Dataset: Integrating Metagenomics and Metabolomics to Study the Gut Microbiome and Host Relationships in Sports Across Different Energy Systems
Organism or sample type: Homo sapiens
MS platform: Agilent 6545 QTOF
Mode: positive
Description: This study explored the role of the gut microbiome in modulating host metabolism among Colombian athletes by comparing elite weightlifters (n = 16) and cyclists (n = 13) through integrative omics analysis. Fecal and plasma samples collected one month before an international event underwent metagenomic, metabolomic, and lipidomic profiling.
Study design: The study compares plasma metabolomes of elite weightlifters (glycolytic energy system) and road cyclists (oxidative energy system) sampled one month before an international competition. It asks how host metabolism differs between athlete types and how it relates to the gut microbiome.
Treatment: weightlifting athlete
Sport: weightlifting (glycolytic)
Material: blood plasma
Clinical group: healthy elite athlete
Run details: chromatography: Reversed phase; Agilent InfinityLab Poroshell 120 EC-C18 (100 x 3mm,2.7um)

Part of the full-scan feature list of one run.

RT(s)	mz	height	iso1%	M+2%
871	504.344	1.3e3	-	-
872	570.459	3.8e3	-	-
872	734.607	2.1e3	-	-
872	863.510	1.9e3	-	-
872	890.527	1.5e3	-	-
872	836.670	1.4e3	-	-
873	533.383	4.8e3	42	-
873	493.351	3.2e3	-	-
873	684.563	3.1e3	-	-
873	463.340	2.6e3	-	-
873	557.381	1.7e3	-	-
873	512.414	1.4e3	-	-
873	565.912	1.4e3	-	-
873	468.387	1.2e3	-	-
874	672.490	6.7e3	-	-
874	338.362	2.5e3	-	-
874	453.356	2.5e3	-	-
874	878.462	1.7e3	-	-
874	876.457	1.3e3	-	-
875	526.432	4.2e3	38	-
875	543.398	3.2e3	49	-
875	552.402	2.9e3	-	-
875	835.663	2.0e3	-	-
875	115.964	1.7e3	-	-
875	880.513	1.6e3	-	-
875	864.489	1.5e3	-	-
875	916.515	1.3e3	-	-
876	507.367	5.0e3	-	-
876	57.935	4.7e3	-	-
876	507.272	2.9e3	-	-
876	931.496	2.8e3	-	-
876	391.357	2.1e3	-	-
876	383.205	1.8e3	-	-
876	433.366	1.7e3	-	-
876	948.470	1.5e3	-	-
876	277.215	1.4e3	-	-
877	355.070	3.3e3	-	-
877	461.324	3.2e3	-	-
877	521.385	2.2e3	-	-
877	831.625	2.1e3	-	-
